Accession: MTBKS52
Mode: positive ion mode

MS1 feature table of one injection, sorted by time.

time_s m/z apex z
766 622.323 7.0e1 -
766 303.675 2.2e1 -
767 140.999 2.7e1 -
767 623.342 1.7e1 -
767 101.074 1.6e1 -
768 115.969 2.9e1 -
770 158.963 3.6e1 -
770 186.964 3.2e1 -
770 145.957 1.7e1 -
771 140.993 2.9e1 -
771 284.902 1.3e1 -
771 335.239 2.8e1 -
771 429.296 2.2e1 -
771 117.964 1.6e1 -
772 141.988 2.5e1 -
772 111.523 4.1e1 -
772 113.969 2.9e1 -
772 182.963 2.3e1 -
773 100.017 1.9e1 -
773 145.962 1.8e1 -
773 489.220 1.5e1 -
774 112.522 2.6e1 -
774 128.955 1.7e1 -
776 565.165 4.4e1 -
776 243.876 2.1e1 -
776 1017.477 1.5e1 -
777 473.128 2.1e1 -
777 385.267 1.4e1 -
778 491.247 5.0e1 -
778 474.246 1.7e1 -
778 100.016 1.6e1 -
779 503.237 2.3e1 -
779 580.276 2.5e1 -
780 491.238 6.8e1 -
780 742.419 3.8e1 -
780 110.025 2.6e1 -
780 366.343 1.7e1 -
780 562.149 1.4e1 -
780 766.448 1.3e1 -
780 497.276 4.4e1 -
780 182.962 2.6e1 -
780 563.166 2.1e1 -
780 511.325 2.0e1 -
780 567.159 1.5e1 -
781 334.299 4.6e1 -
781 927.349 2.8e1 -
781 813.379 2.5e1 -
781 902.399 2.5e1 -
781 727.401 2.0e1 -
781 335.243 6.1e1 -
781 271.070 4.4e1 -
781 660.308 4.1e1 -
781 855.442 2.2e1 -
781 975.378 1.7e1 -
781 467.179 1.6e1 -
781 720.290 1.6e1 -
782 693.395 6.2e1 -
782 466.186 5.7e1 -
782 588.326 4.8e1 -
782 901.412 3.1e1 -
782 719.308 2.3e1 1
782 532.231 2.1e1 -
782 303.676 1.7e1 2
782 902.915 1.5e1 -
782 926.352 2.4e1 -
782 565.162 2.4e1 -
783 890.462 7.3e1 -
783 140.994 2.7e1 -
784 184.985 5.0e1 -
785 223.981 2.0e1 -
785 256.904 1.5e1 -
786 100.013 1.3e1 -
786 145.955 2.3e1 -
786 639.362 1.8e1 -
787 712.412 6.3e1 -
787 812.391 5.3e1 1
787 143.963 4.9e1 -
787 748.363 4.1e1 -
787 391.162 2.4e1 -
787 165.991 1.3e1 -
787 465.695 6.0e1 -
787 874.454 5.9e1 -
787 466.190 5.6e1 2
787 742.411 5.2e1 -
787 693.410 4.3e1 -
787 828.358 2.5e1 -
787 497.284 2.5e1 -
787 901.398 2.2e1 2
787 898.423 2.0e1 -
788 533.367 3.3e1 -
788 464.194 2.8e1 -
788 158.964 2.7e1 -
788 447.199 2.4e1 -
788 141.957 2.0e1 -
788 113.018 3.0e1 -
788 749.368 2.5e1 -
788 927.365 2.1e1 -
789 595.354 1.6e1 -
789 115.967 2.8e1 -
789 117.964 1.5e1 -
789 590.372 1.5e1 -
792 101.072 1.6e1 -
793 141.984 3.4e1 -
793 110.021 2.3e1 -
794 419.251 2.5e1 -
795 223.981 1.7e1 -
795 463.271 1.5e1 -
795 375.234 1.5e1 -
795 436.220 3.5e1 -
795 591.045 2.2e1 -
795 366.355 2.1e1 -
795 269.162 1.9e1 -
796 139.989 6.8e1 -
796 493.134 3.9e1 -
796 140.996 3.5e1 -
796 269.961 1.5e1 -
796 142.989 2.0e1 -
796 245.218 1.9e1 -
797 263.228 7.2e1 -
797 545.342 1.5e1 -
797 869.404 7.8e1 1
797 165.991 2.0e1 -
798 436.232 2.8e1 -
798 339.267 2.4e1 -
798 143.963 4.8e1 -
798 184.980 4.2e1 -
798 141.989 3.0e1 -
798 173.022 1.7e1 -
798 779.393 1.2e1 -
799 113.967 2.2e1 -
799 515.297 1.9e1 -
799 245.878 1.3e1 -
800 112.520 2.6e1 -
800 100.014 1.5e1 -
800 324.273 1.4e1 -
800 241.879 1.9e1 -
801 186.976 2.5e1 -
801 101.074 1.7e1 -
802 241.883 1.9e1 -
802 158.966 2.4e1 -
802 368.296 1.9e1 -
804 184.982 4.2e1 -
804 353.252 7.5e1 -
804 139.991 6.7e1 -
804 591.043 2.1e1 -
804 284.897 1.7e1 -
805 165.987 1.7e1 -
805 141.984 3.6e1 -
805 335.242 2.1e1 -
806 113.016 3.0e1 -
806 140.997 3.0e1 -
807 142.992 2.4e1 -
807 112.521 2.9e1 -
807 137.965 1.4e1 -
808 101.076 1.7e1 -
808 241.875 1.3e1 -
809 338.266 3.1e1 -
809 443.300 1.3e1 -
809 100.015 2.4e1 -
810 182.962 2.7e1 -
810 140.994 2.7e1 -
810 223.980 1.6e1 -
811 117.961 1.4e1 -
812 491.247 4.3e1 -
812 507.220 2.6e1 -
812 975.336 1.9e1 -
813 889.459 2.4e1 -
813 509.249 3.1e1 -
813 113.965 2.3e1 -
813 691.385 1.8e1 -
814 512.185 4.0e1 -
814 528.298 2.6e1 -
814 543.152 2.1e1 -
814 1025.355 1.9e1 -
814 158.962 1.3e1 -
815 711.143 7.3e1 -
815 537.148 6.1e1 -
815 1045.350 1.3e1 -
815 117.965 1.2e1 -
815 336.306 7.5e1 -
815 988.433 6.5e1 -
815 304.958 5.4e1 -
815 888.444 5.4e1 1
815 967.449 5.3e1 -
815 271.083 5.0e1 -
815 633.368 3.7e1 -
815 617.364 3.3e1 -
815 300.968 3.1e1 -
815 512.690 2.3e1 -
815 464.677 1.9e1 -
816 1022.359 5.7e1 -
816 917.432 5.5e1 1
816 599.359 3.9e1 -
816 339.271 2.2e1 -
816 1504.567 2.1e1 -
816 747.364 1.4e1 -
816 1019.363 3.3e1 -
816 705.287 2.8e1 -
816 712.140 2.0e1 -
816 142.986 1.5e1 -
817 511.193 7.4e1 -
817 578.144 4.8e1 -
817 511.688 4.5e1 -
817 639.075 4.1e1 -
817 673.369 3.5e1 -
817 989.458 3.3e1 -
817 580.168 2.6e1 -
817 991.469 3.5e1 -
817 713.148 3.4e1 -
817 223.988 1.9e1 -
818 290.596 7.5e1 2
818 947.429 6.0e1 -
818 1023.368 5.3e1 -
818 539.649 2.6e1 -
818 1020.351 2.2e1 -
818 521.186 2.1e1 -
818 1505.568 1.8e1 -
818 528.286 3.5e1 -
818 780.256 2.2e1 -
818 158.959 2.0e1 -
818 100.016 1.6e1 -
818 1123.262 1.3e1 -
819 271.086 5.3e1 -
819 271.584 1.8e1 -
819 714.151 1.4e1 -
819 338.258 2.6e1 -
819 491.240 2.4e1 -
819 303.964 1.3e1 -
820 888.440 2.7e1 -
820 579.149 1.6e1 -
820 687.055 1.5e1 -
820 673.378 3.5e1 -
820 538.151 2.9e1 -
820 685.079 2.6e1 -
821 537.155 5.9e1 -
821 534.242 4.9e1 -
821 182.968 2.5e1 -
821 464.177 2.2e1 -
821 186.980 2.1e1 -
821 142.992 1.3e1 -
821 491.132 2.6e1 -
821 641.075 1.5e1 -
822 542.153 3.6e1 -
822 458.193 1.4e1 -
823 641.060 1.6e1 -
823 139.989 7.6e1 -
823 578.157 2.5e1 -
823 241.876 1.6e1 -
824 457.208 3.3e1 -
824 115.968 2.2e1 -
824 165.986 1.9e1 -
824 530.339 1.3e1 -
824 484.239 2.3e1 -
825 417.214 7.2e1 -
825 340.340 2.5e1 -
826 338.259 2.1e1 -
827 184.983 5.7e1 -
827 417.218 6.8e1 -
827 607.196 5.3e1 -
827 418.215 2.5e1 -
828 337.255 6.4e1 -
828 140.994 3.7e1 -
828 376.298 5.4e1 -
828 141.987 3.5e1 -
828 223.985 2.3e1 -
828 271.085 1.5e1 -
829 545.343 2.2e1 -
829 616.361 1.8e1 -
830 101.073 1.9e1 -
830 491.134 2.3e1 -
830 100.014 1.5e1 -
831 284.896 1.8e1 -
831 337.264 5.4e1 -
831 243.878 4.2e1 -
831 113.971 2.3e1 -
832 145.957 3.2e1 -
832 115.973 2.9e1 -
833 429.284 3.3e1 -
833 284.900 1.7e1 -
833 385.273 3.7e1 -
833 408.349 3.5e1 -
833 117.959 1.3e1 -
834 143.960 5.1e1 -
835 186.977 3.6e1 -
835 338.261 2.1e1 -
835 691.343 1.7e1 -
835 489.325 1.4e1 -
836 243.877 4.0e1 -
836 113.021 2.7e1 -
837 517.352 1.6e1 -
837 418.215 1.6e1 -
839 140.998 4.5e1 -
839 508.305 3.1e1 -
839 156.992 1.5e1 -
839 101.074 1.5e1 -
840 111.525 5.4e1 -
840 245.873 1.9e1 -
841 417.223 3.8e1 -
841 114.019 1.2e1 -
841 615.365 6.2e1 -
841 383.240 2.1e1 -
842 616.358 5.9e1 -
842 550.347 4.5e1 -
842 113.019 3.5e1 -
842 649.355 2.5e1 -
842 317.199 2.5e1 -
842 619.390 1.7e1 -
843 352.303 4.1e1 -
843 143.963 5.3e1 -
843 115.968 2.9e1 -
844 117.963 1.7e1 -
845 457.195 2.2e1 -
845 485.079 2.2e1 -
846 245.216 6.8e1 -
846 377.252 3.1e1 -
846 206.098 1.7e1 -
846 113.971 1.3e1 -
847 115.966 2.3e1 -
847 491.141 1.3e1 -
847 487.312 1.3e1 -
848 101.074 2.6e1 -
848 186.980 3.3e1 -
848 165.993 1.5e1 -
849 452.359 3.5e1 -
850 182.966 2.7e1 -
850 141.984 3.4e1 -
850 165.988 2.0e1 -
850 195.135 1.9e1 -
851 113.016 4.0e1 -
851 332.128 3.5e1 -
851 422.359 1.4e1 -
851 333.135 7.4e1 -
851 610.314 4.0e1 -
851 417.217 3.6e1 -
851 339.132 3.3e1 -
851 435.059 3.1e1 -
851 301.209 2.8e1 -
851 156.988 1.6e1 -
852 245.872 1.9e1 -
852 540.519 1.3e1 -
853 1045.508 3.1e1 -
854 145.957 2.2e1 -
854 769.317 6.1e1 -
854 627.292 5.3e1 -
854 867.242 4.3e1 -
854 731.398 3.8e1 -
854 708.352 3.1e1 -
854 811.458 2.7e1 -
854 798.475 2.0e1 -
854 382.674 1.7e1 -
854 507.330 1.3e1 -
855 1094.558 6.6e1 2
855 1444.781 6.1e1 -
855 691.346 5.8e1 -
855 806.324 5.7e1 -
855 1443.759 5.0e1 -
855 505.319 4.8e1 -
855 738.365 4.7e1 -
855 749.366 4.3e1 -
855 741.853 4.0e1 -
855 534.381 3.5e1 -
855 766.329 2.5e1 -
855 817.307 2.3e1 -
855 727.316 1.9e1 -
855 514.364 1.8e1 -
855 138.989 1.3e1 -
855 273.071 6.0e1 -
855 764.318 4.8e1 -
855 465.293 3.1e1 -
855 651.363 2.2e1 -
855 144.984 1.3e1 -
856 140.995 3.5e1 -
856 635.363 1.9e1 -
856 571.207 1.3e1 -
856 407.251 1.7e1 -
856 870.264 1.6e1 -
856 110.023 1.3e1 -
857 649.357 4.6e1 1
857 667.335 3.6e1 -
857 245.879 1.8e1 -
857 284.904 1.6e1 -
857 590.534 1.5e1 -
858 741.362 6.3e1 -
858 713.403 5.6e1 -
858 141.985 4.6e1 -
858 867.228 2.6e1 -
858 814.319 7.6e1 -
858 757.477 4.9e1 -
858 386.167 3.0e1 -
859 433.217 8.0e1 1
859 765.316 5.2e1 -
859 382.226 1.3e1 -
859 598.337 5.6e1 -
859 655.352 4.7e1 -
859 631.342 3.4e1 -
859 245.219 3.3e1 -
860 317.196 7.3e1 -
860 355.267 6.8e1 -
860 181.121 5.5e1 -
860 167.105 5.2e1 -
